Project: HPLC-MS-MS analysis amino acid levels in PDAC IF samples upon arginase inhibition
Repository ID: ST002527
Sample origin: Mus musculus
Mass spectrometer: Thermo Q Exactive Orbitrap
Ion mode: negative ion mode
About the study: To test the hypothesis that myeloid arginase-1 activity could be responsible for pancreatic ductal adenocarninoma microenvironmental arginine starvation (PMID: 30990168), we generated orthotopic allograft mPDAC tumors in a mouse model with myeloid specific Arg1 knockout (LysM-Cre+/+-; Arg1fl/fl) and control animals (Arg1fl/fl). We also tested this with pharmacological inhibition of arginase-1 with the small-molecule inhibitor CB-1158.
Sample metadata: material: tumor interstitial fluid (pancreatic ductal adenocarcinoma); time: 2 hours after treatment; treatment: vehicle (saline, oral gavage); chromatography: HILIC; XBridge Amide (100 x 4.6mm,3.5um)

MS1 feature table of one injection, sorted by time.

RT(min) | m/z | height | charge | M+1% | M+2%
7.69 | 128.019 | 4.1e4 | - | - | -
7.69 | 180.042 | 3.8e4 | - | - | -
7.69 | 196.994 | 3.3e4 | - | - | -
7.72 | 302.052 | 6.5e5 | 1 | 11 | -
7.72 | 320.063 | 6.0e5 | 1 | 14 | -
7.72 | 263.041 | 2.8e5 | - | - | -
7.72 | 349.126 | 2.7e5 | - | - | -
7.72 | 218.006 | 1.5e5 | - | - | -
7.72 | 310.114 | 1.0e5 | - | - | -
7.72 | 185.994 | 1.0e5 | - | - | -
7.72 | 189.041 | 9.7e4 | - | - | -
7.72 | 213.044 | 7.1e4 | - | - | -
7.72 | 104.035 | 5.4e4 | - | - | -
7.72 | 201.968 | 4.6e4 | - | - | -
7.72 | 86.025 | 3.6e4 | - | - | -
7.72 | 253.031 | 3.3e4 | - | - | -
7.74 | 210.038 | 1.9e5 | - | - | -
7.74 | 227.059 | 1.8e5 | - | - | -
7.74 | 266.070 | 1.5e5 | - | - | -
7.74 | 158.119 | 1.5e5 | - | - | -
7.74 | 319.078 | 1.3e5 | - | - | -
7.74 | 129.032 | 1.1e5 | - | - | -
7.74 | 167.878 | 1.0e5 | - | - | -
7.74 | 299.006 | 1.0e5 | - | - | -
7.74 | 169.877 | 9.3e4 | - | - | -
7.74 | 280.067 | 8.6e4 | - | - | -
7.74 | 257.078 | 7.5e4 | - | - | -
7.74 | 213.013 | 7.2e4 | - | - | -
7.74 | 100.004 | 6.5e4 | - | - | -
7.74 | 224.023 | 6.3e4 | - | - | -
7.74 | 133.046 | 6.2e4 | - | - | -
7.74 | 218.067 | 2.9e4 | - | - | -
7.77 | 201.026 | 3.9e5 | 1 | 18 | 18
7.77 | 187.073 | 3.1e5 | - | - | -
7.77 | 208.119 | 2.6e5 | - | - | -
7.77 | 124.040 | 1.9e5 | - | - | -
7.77 | 278.044 | 1.1e5 | - | - | -
7.77 | 262.070 | 9.7e4 | - | - | -
7.77 | 264.027 | 9.5e4 | - | - | -
7.77 | 202.109 | 9.0e4 | - | - | -
7.77 | 262.130 | 8.7e4 | - | - | -
7.77 | 127.051 | 8.1e4 | - | - | -
7.77 | 136.991 | 6.5e4 | - | - | -
7.77 | 203.068 | 6.3e4 | - | - | -
7.77 | 248.053 | 5.7e4 | - | - | -
7.77 | 255.072 | 5.1e4 | - | - | -
7.77 | 95.025 | 4.4e4 | - | - | -
7.79 | 308.099 | 5.5e5 | 1 | 12 | -
7.79 | 288.071 | 2.9e5 | - | - | -
7.79 | 365.121 | 2.7e5 | - | - | -
7.79 | 198.075 | 2.1e5 | - | - | -
7.79 | 236.078 | 2.1e5 | - | - | -
7.79 | 214.049 | 1.9e5 | - | - | -
7.79 | 272.097 | 1.9e5 | - | - | -
7.79 | 204.088 | 1.8e5 | - | - | -
7.79 | 220.063 | 1.5e5 | - | - | -
7.79 | 198.090 | 1.1e5 | - | - | -
7.79 | 326.110 | 1.0e5 | - | - | -
7.79 | 141.023 | 9.8e4 | - | - | -
7.79 | 126.056 | 8.7e4 | - | - | -
7.79 | 164.012 | 7.4e4 | - | - | -
7.79 | 286.082 | 7.1e4 | - | - | -
7.79 | 353.215 | 6.2e4 | - | - | -
7.79 | 302.001 | 6.1e4 | - | - | -
7.79 | 370.158 | 5.9e4 | - | - | -
7.79 | 165.023 | 5.8e4 | - | - | -
7.79 | 220.996 | 5.6e4 | - | - | -
7.79 | 226.071 | 5.2e4 | - | - | -
7.79 | 348.084 | 5.0e4 | - | - | -
7.79 | 172.070 | 4.1e4 | - | - | -
7.79 | 252.145 | 4.1e4 | - | - | -
7.79 | 166.984 | 3.7e4 | - | - | -
7.79 | 264.044 | 3.0e4 | - | - | -
7.81 | 189.091 | 6.2e5 | - | - | -
7.81 | 181.966 | 2.0e5 | - | - | -
7.81 | 175.001 | 1.5e5 | - | - | -
7.81 | 79.957 | 1.4e5 | - | - | -
7.81 | 116.026 | 9.4e4 | - | - | -
7.81 | 138.988 | 9.1e4 | - | - | -
7.81 | 127.996 | 7.4e4 | - | - | -
7.81 | 199.937 | 6.4e4 | - | - | -
7.81 | 218.073 | 6.3e4 | - | - | -
7.81 | 260.120 | 4.8e4 | - | - | -
7.81 | 156.005 | 4.7e4 | - | - | -
7.81 | 192.098 | 4.5e4 | - | - | -
7.81 | 254.107 | 4.5e4 | - | - | -
7.81 | 163.040 | 3.0e4 | - | - | -
7.84 | 352.122 | 2.3e5 | - | - | -
7.84 | 122.081 | 1.7e5 | - | - | -
7.84 | 122.089 | 1.5e5 | - | - | -
7.84 | 116.075 | 1.4e5 | - | - | -
7.84 | 196.073 | 1.3e5 | - | - | -
7.84 | 89.003 | 1.1e5 | - | - | -
7.84 | 183.963 | 8.6e4 | - | - | -
7.84 | 229.048 | 8.1e4 | - | - | -
7.84 | 116.105 | 7.6e4 | - | - | -
7.84 | 336.072 | 6.2e4 | - | - | -
7.84 | 212.060 | 5.4e4 | - | - | -
7.84 | 122.036 | 5.2e4 | - | - | -
7.84 | 122.048 | 5.2e4 | - | - | -
7.84 | 345.098 | 4.3e4 | - | - | -
7.84 | 236.021 | 3.7e4 | - | - | -
7.86 | 121.082 | 8.6e5 | - | - | -
7.86 | 361.093 | 5.4e5 | 1 | 17 | -
7.86 | 89.034 | 2.7e5 | - | - | -
7.86 | 124.016 | 2.3e5 | - | - | -
7.86 | 297.973 | 2.2e5 | - | - | -
7.86 | 120.079 | 8.4e4 | - | - | -
7.86 | 117.069 | 8.1e4 | - | - | -
7.86 | 192.034 | 6.6e4 | - | - | -
7.89 | 124.152 | 4.2e5 | - | - | -
7.89 | 89.048 | 3.6e5 | - | - | -
7.89 | 281.997 | 2.2e5 | - | - | -
7.89 | 132.030 | 1.6e5 | - | - | -
7.89 | 134.028 | 1.3e5 | - | - | -
7.89 | 191.995 | 1.0e5 | - | - | -
7.89 | 166.029 | 8.1e4 | - | - | -
7.89 | 297.244 | 7.9e4 | - | - | -
7.89 | 207.969 | 6.4e4 | - | - | -
7.89 | 144.046 | 5.4e4 | - | - | -
7.89 | 208.006 | 4.5e4 | - | - | -
7.89 | 81.953 | 3.6e4 | - | - | -
7.91 | 253.093 | 2.8e5 | - | - | -
7.91 | 173.057 | 2.2e5 | - | - | -
7.91 | 499.052 | 1.5e5 | - | - | -
7.91 | 304.034 | 1.0e5 | - | - | -
7.91 | 199.969 | 9.5e4 | - | - | -
7.91 | 346.990 | 9.0e4 | - | - | -
7.91 | 182.032 | 7.6e4 | - | - | -
7.91 | 128.007 | 7.5e4 | - | - | -
7.91 | 63.962 | 7.2e4 | - | - | -
7.91 | 247.040 | 6.1e4 | - | - | -
7.91 | 186.114 | 6.1e4 | - | - | -
7.91 | 280.236 | 5.1e4 | - | - | -
7.91 | 80.965 | 4.9e4 | - | - | -
7.93 | 125.004 | 8.6e5 | - | - | -
7.93 | 271.004 | 8.2e5 | 1 | 5 | 9
7.93 | 287.052 | 6.9e5 | 1 | 11 | -
7.93 | 221.984 | 6.4e5 | - | - | -
7.93 | 131.046 | 6.0e5 | - | - | -
7.93 | 134.895 | 2.6e5 | - | - | -
7.93 | 163.061 | 2.3e5 | - | - | -
7.93 | 250.020 | 1.5e5 | - | - | -
7.93 | 123.723 | 1.4e5 | - | - | -
7.93 | 334.082 | 1.3e5 | - | - | -
7.93 | 374.037 | 1.2e5 | - | - | -
7.93 | 122.033 | 1.0e5 | - | - | -
7.93 | 112.023 | 7.4e4 | - | - | -
7.93 | 158.939 | 6.8e4 | - | - | -
7.93 | 158.046 | 6.1e4 | - | - | -
7.93 | 223.982 | 5.1e4 | - | - | -
7.93 | 315.050 | 4.9e4 | - | - | -
7.93 | 112.923 | 4.3e4 | - | - | -
7.93 | 128.052 | 4.2e4 | - | - | -
7.93 | 313.035 | 4.0e4 | - | - | -
7.93 | 262.042 | 3.2e4 | - | - | -
7.96 | 89.014 | 2.0e5 | - | - | -
7.96 | 187.042 | 1.7e5 | - | - | -
7.96 | 106.981 | 1.4e5 | - | - | -
7.96 | 124.653 | 1.3e5 | - | - | -
7.96 | 293.069 | 5.3e4 | - | - | -
7.98 | 123.957 | 6.6e5 | - | - | -
7.98 | 119.976 | 2.1e5 | - | - | -
7.98 | 181.029 | 1.8e5 | - | - | -
7.98 | 193.072 | 1.4e5 | - | - | -
7.98 | 171.067 | 1.3e5 | - | - | -
7.98 | 174.041 | 1.1e5 | - | - | -
7.98 | 139.051 | 7.1e4 | - | - | -
8.00 | 306.087 | 7.3e5 | - | - | -
8.00 | 298.024 | 3.8e5 | - | - | -
8.00 | 124.018 | 1.6e5 | - | - | -
8.00 | 297.046 | 1.2e5 | - | - | -
8.00 | 411.994 | 9.7e4 | - | - | -
8.00 | 285.083 | 9.3e4 | - | - | -
8.00 | 123.724 | 8.3e4 | - | - | -
8.00 | 390.295 | 4.1e4 | - | - | -
8.00 | 171.874 | 3.7e4 | - | - | -
8.03 | 316.035 | 5.6e5 | - | - | -
8.03 | 173.082 | 5.2e5 | - | - | -
8.03 | 281.051 | 4.7e5 | - | - | -
8.03 | 123.992 | 2.2e5 | - | - | -
8.03 | 160.911 | 1.7e5 | - | - | -
8.03 | 271.103 | 1.6e5 | - | - | -
8.03 | 114.936 | 1.6e5 | - | - | -
8.03 | 114.060 | 1.3e5 | - | - | -
8.03 | 259.130 | 1.2e5 | - | - | -
8.03 | 116.935 | 8.4e4 | - | - | -
8.03 | 323.079 | 8.3e4 | - | - | -
8.03 | 251.995 | 6.7e4 | - | - | -
8.03 | 254.034 | 5.8e4 | - | - | -
8.03 | 114.089 | 5.2e4 | - | - | -
8.03 | 368.982 | 4.8e4 | - | - | -
8.05 | 327.057 | 5.9e5 | - | - | -
8.05 | 123.902 | 5.2e5 | - | - | -
8.05 | 311.062 | 2.8e5 | - | - | -
8.05 | 263.041 | 2.4e5 | - | - | -
8.05 | 211.002 | 2.3e5 | - | - | -
8.05 | 228.009 | 2.1e5 | - | - | -
8.05 | 197.940 | 1.8e5 | - | - | -
8.05 | 241.093 | 1.7e5 | - | - | -
8.05 | 158.912 | 1.7e5 | - | - | -
8.05 | 351.057 | 1.5e5 | - | - | -
8.05 | 212.033 | 1.2e5 | - | - | -
8.05 | 138.093 | 1.0e5 | - | - | -
8.05 | 317.109 | 1.0e5 | - | - | -
8.05 | 135.971 | 9.7e4 | - | - | -
8.05 | 280.068 | 8.7e4 | - | - | -
8.05 | 157.014 | 7.8e4 | - | - | -
8.05 | 202.073 | 7.7e4 | - | - | -
8.05 | 199.937 | 6.7e4 | - | - | -
8.05 | 203.082 | 6.1e4 | - | - | -
8.05 | 130.059 | 5.9e4 | - | - | -
8.05 | 433.975 | 5.6e4 | - | - | -
8.08 | 127.001 | 8.2e5 | - | - | -
8.08 | 115.004 | 6.6e5 | - | - | -
8.08 | 254.015 | 6.0e5 | - | - | -
8.08 | 190.036 | 3.9e5 | - | - | -
8.08 | 128.072 | 3.3e5 | - | - | -
8.08 | 119.067 | 3.1e5 | - | - | -
8.08 | 309.046 | 2.8e5 | - | - | -
8.08 | 281.249 | 2.7e5 | - | - | -
8.08 | 367.052 | 2.1e5 | - | - | -
8.08 | 125.900 | 1.8e5 | - | - | -
8.08 | 236.005 | 1.8e5 | - | - | -
8.08 | 196.059 | 9.5e4 | - | - | -
8.08 | 365.037 | 8.0e4 | - | - | -
8.08 | 219.015 | 7.0e4 | - | - | -
8.08 | 171.103 | 6.8e4 | - | - | -
8.08 | 149.995 | 6.4e4 | - | - | -
8.08 | 119.073 | 6.3e4 | - | - | -
8.08 | 157.123 | 5.8e4 | - | - | -
8.08 | 201.077 | 3.6e4 | - | - | -
8.10 | 315.093 | 7.1e5 | 1 | 9 | -
8.10 | 233.030 | 7.0e5 | 1 | 11 | -
8.10 | 116.973 | 6.3e5 | - | - | -
8.10 | 112.988 | 5.0e5 | - | - | -
8.10 | 174.017 | 4.7e5 | - | - | -
8.10 | 159.030 | 4.2e5 | - | - | -
8.10 | 118.970 | 2.2e5 | - | - | -
8.10 | 369.121 | 1.7e5 | - | - | -
8.10 | 163.025 | 1.5e5 | - | - | -
8.10 | 383.047 | 1.4e5 | - | - | -
8.10 | 175.061 | 1.2e5 | - | - | -
8.10 | 292.036 | 8.6e4 | - | - | -
8.10 | 323.062 | 7.4e4 | - | - | -
8.10 | 189.004 | 6.2e4 | - | - | -
8.10 | 364.092 | 6.1e4 | - | - | -
8.10 | 251.041 | 5.6e4 | - | - | -
8.12 | 294.120 | 4.1e5 | - | - | -
8.12 | 300.133 | 2.2e5 | - | - | -
8.12 | 321.046 | 1.1e5 | - | - | -
8.12 | 126.905 | 7.8e4 | - | - | -
8.12 | 159.103 | 6.1e4 | - | - | -
8.12 | 95.025 | 5.2e4 | - | - | -
8.15 | 179.047 | 3.6e5 | - | - | -
8.15 | 159.066 | 2.4e5 | - | - | -
8.15 | 353.073 | 1.7e5 | - | - | -
8.15 | 224.023 | 1.4e5 | - | - | -
8.15 | 283.104 | 1.0e5 | - | - | -
8.15 | 311.098 | 8.1e4 | - | - | -
8.15 | 353.096 | 6.9e4 | - | - | -
8.15 | 185.082 | 6.0e4 | - | - | -
8.17 | 275.054 | 3.5e5 | - | - | -
8.17 | 321.081 | 3.2e5 | 1 | 13 | -
8.17 | 368.109 | 2.7e5 | 1 | 25 | -
8.17 | 99.045 | 2.3e5 | - | - | -
8.17 | 264.058 | 1.4e5 | - | - | -
8.17 | 129.014 | 1.3e5 | - | - | -
8.17 | 169.008 | 1.3e5 | - | - | -
8.17 | 179.308 | 1.3e5 | - | - | -
8.17 | 116.929 | 1.2e5 | - | - | -
8.17 | 255.072 | 1.1e5 | - | - | -
8.17 | 277.051 | 1.1e5 | - | - | -
8.17 | 296.135 | 1.0e5 | - | - | -
8.17 | 215.364 | 9.8e4 | - | - | -
8.17 | 302.149 | 8.3e4 | - | - | -
8.17 | 189.077 | 7.0e4 | - | - | -
8.17 | 345.104 | 5.2e4 | - | - | -
8.20 | 228.081 | 8.2e5 | 1 | 11 | 6
8.20 | 359.120 | 7.4e5 | 1 | 11 | -
8.20 | 347.085 | 6.1e5 | - | - | -
8.20 | 337.055 | 6.1e5 | 1 | 13 | -
8.20 | 222.062 | 4.3e5 | - | - | -
8.20 | 95.014 | 4.2e5 | - | - | -
8.20 | 115.040 | 4.2e5 | - | - | -
8.20 | 408.145 | 3.5e5 | - | - | -
8.20 | 309.083 | 3.4e5 | 1 | 24 | -
8.20 | 335.050 | 2.3e5 | - | - | -
8.20 | 217.019 | 1.9e5 | - | - | -
8.20 | 217.021 | 1.4e5 | - | - | -
8.20 | 97.029 | 1.3e5 | - | - | -
8.20 | 222.111 | 1.1e5 | - | - | -
8.20 | 98.007 | 1.0e5 | - | - | -
8.20 | 173.046 | 9.5e4 | - | - | -
8.20 | 435.032 | 9.5e4 | - | - | -
8.20 | 282.120 | 7.8e4 | - | - | -
8.20 | 264.998 | 7.3e4 | - | - | -
8.20 | 81.035 | 7.3e4 | - | - | -
8.20 | 217.116 | 5.8e4 | - | - | -
8.20 | 317.168 | 5.4e4 | - | - | -
8.20 | 127.040 | 4.9e4 | - | - | -
8.20 | 155.046 | 4.6e4 | - | - | -
8.22 | 182.032 | 6.7e5 | - | - | -
8.22 | 125.024 | 6.6e5 | - | - | -
8.22 | 102.056 | 4.6e5 | - | - | -
8.22 | 209.031 | 4.2e5 | - | - | -
8.22 | 168.019 | 2.7e5 | - | - | -
8.22 | 371.084 | 2.6e5 | - | - | -
8.22 | 107.035 | 1.8e5 | - | - | -
8.22 | 205.053 | 1.3e5 | - | - | -
8.22 | 283.030 | 1.2e5 | - | - | -
8.22 | 341.109 | 1.0e5 | - | - | -
8.22 | 129.023 | 9.4e4 | - | - | -
8.22 | 310.151 | 8.3e4 | - | - | -
8.22 | 187.061 | 5.2e4 | - | - | -
8.22 | 323.039 | 5.1e4 | - | - | -
8.22 | 100.997 | 5.0e4 | - | - | -
8.22 | 253.057 | 4.6e4 | - | - | -
8.22 | 129.073 | 4.4e4 | - | - | -
8.22 | 312.130 | 4.4e4 | - | - | -
8.24 | 120.013 | 5.3e5 | - | - | -
8.24 | 366.110 | 5.2e5 | - | - | -
8.24 | 300.076 | 4.5e5 | - | - | -
8.24 | 179.050 | 4.3e5 | - | - | -
8.24 | 83.014 | 2.7e5 | - | - | -
8.24 | 124.020 | 2.4e5 | - | - | -
8.24 | 187.109 | 2.0e5 | - | - | -
8.24 | 152.986 | 1.7e5 | - | - | -
8.24 | 215.019 | 1.7e5 | - | - | -
8.24 | 238.994 | 1.6e5 | - | - | -
8.24 | 214.946 | 1.5e5 | - | - | -
8.24 | 161.053 | 1.3e5 | - | - | -
8.24 | 277.033 | 1.3e5 | - | - | -
8.24 | 304.083 | 1.2e5 | - | - | -
8.24 | 254.968 | 1.1e5 | - | - | -
8.24 | 218.067 | 1.1e5 | - | - | -
8.24 | 215.116 | 1.0e5 | - | - | -
8.24 | 261.059 | 9.3e4 | - | - | -
8.24 | 195.087 | 8.0e4 | - | - | -
8.24 | 158.995 | 7.4e4 | - | - | -
8.24 | 157.087 | 6.7e4 | - | - | -
8.24 | 251.077 | 6.4e4 | - | - | -
8.24 | 217.012 | 6.1e4 | - | - | -
8.24 | 419.329 | 5.4e4 | - | - | -
8.24 | 146.054 | 5.0e4 | - | - | -
8.24 | 325.114 | 4.6e4 | - | - | -
8.24 | 302.072 | 4.4e4 | - | - | -
8.27 | 127.001 | 7.0e5 | - | - | -
8.27 | 132.946 | 3.1e5 | - | - | -
8.27 | 207.051 | 2.2e5 | - | - | -
8.27 | 94.981 | 7.7e4 | - | - | -
8.27 | 299.006 | 5.4e4 | - | - | -
8.27 | 196.995 | 4.8e4 | - | - | -
8.27 | 130.040 | 4.7e4 | - | - | -
8.27 | 83.051 | 4.6e4 | - | - | -
8.27 | 269.249 | 3.4e4 | - | - | -
8.27 | 109.041 | 3.4e4 | - | - | -
8.29 | 238.093 | 7.4e5 | 1 | 10 | -
8.29 | 221.067 | 5.0e5 | 1 | 12 | -
8.29 | 129.039 | 2.3e5 | - | - | -
8.29 | 197.007 | 1.0e5 | - | - | -
8.29 | 178.076 | 8.0e4 | - | - | -
8.29 | 212.981 | 7.1e4 | - | - | -
8.29 | 197.022 | 7.1e4 | - | - | -
8.29 | 138.988 | 5.5e4 | - | - | -
8.29 | 336.971 | 4.4e4 | - | - | -
8.32 | 188.057 | 5.5e5 | - | - | -
8.32 | 375.115 | 1.5e5 | - | - | -
8.32 | 134.944 | 9.9e4 | - | - | -
8.32 | 116.935 | 8.0e4 | - | - | -
8.32 | 159.078 | 6.1e4 | - | - | -
8.32 | 200.057 | 5.9e4 | - | - | -
8.32 | 314.980 | 4.1e4 | - | - | -
8.32 | 218.111 | 3.6e4 | - | - | -
8.34 | 288.076 | 3.3e5 | - | - | -
8.34 | 308.099 | 2.2e5 | - | - | -
8.34 | 125.900 | 1.7e5 | - | - | -
8.34 | 143.072 | 1.1e5 | - | - | -
8.34 | 108.902 | 8.8e4 | - | - | -
8.34 | 127.897 | 5.6e4 | - | - | -
8.34 | 224.086 | 4.2e4 | - | - | -
8.34 | 140.972 | 3.6e4 | - | - | -
8.34 | 144.973 | 3.2e4 | - | - | -
8.37 | 180.088 | 6.5e4 | - | - | -
8.37 | 66.018 | 6.5e4 | - | - | -
8.37 | 178.072 | 6.4e4 | - | - | -
8.37 | 220.083 | 3.6e4 | - | - | -
8.39 | 297.083 | 6.6e5 | 1 | 11 | -
8.39 | 117.055 | 2.8e5 | - | - | -
8.39 | 117.005 | 2.2e5 | - | - | -
8.39 | 117.067 | 2.1e5 | - | - | -
8.39 | 158.912 | 1.8e5 | - | - | -
8.39 | 160.911 | 1.7e5 | - | - | -
8.39 | 141.011 | 9.6e4 | - | - | -
8.39 | 248.973 | 9.6e4 | - | - | -
8.39 | 117.010 | 9.5e4 | - | - | -
8.39 | 149.995 | 8.6e4 | - | - | -
8.39 | 110.008 | 8.5e4 | - | - | -
8.39 | 268.104 | 6.0e4 | - | - | -
8.39 | 117.281 | 5.7e4 | - | - | -
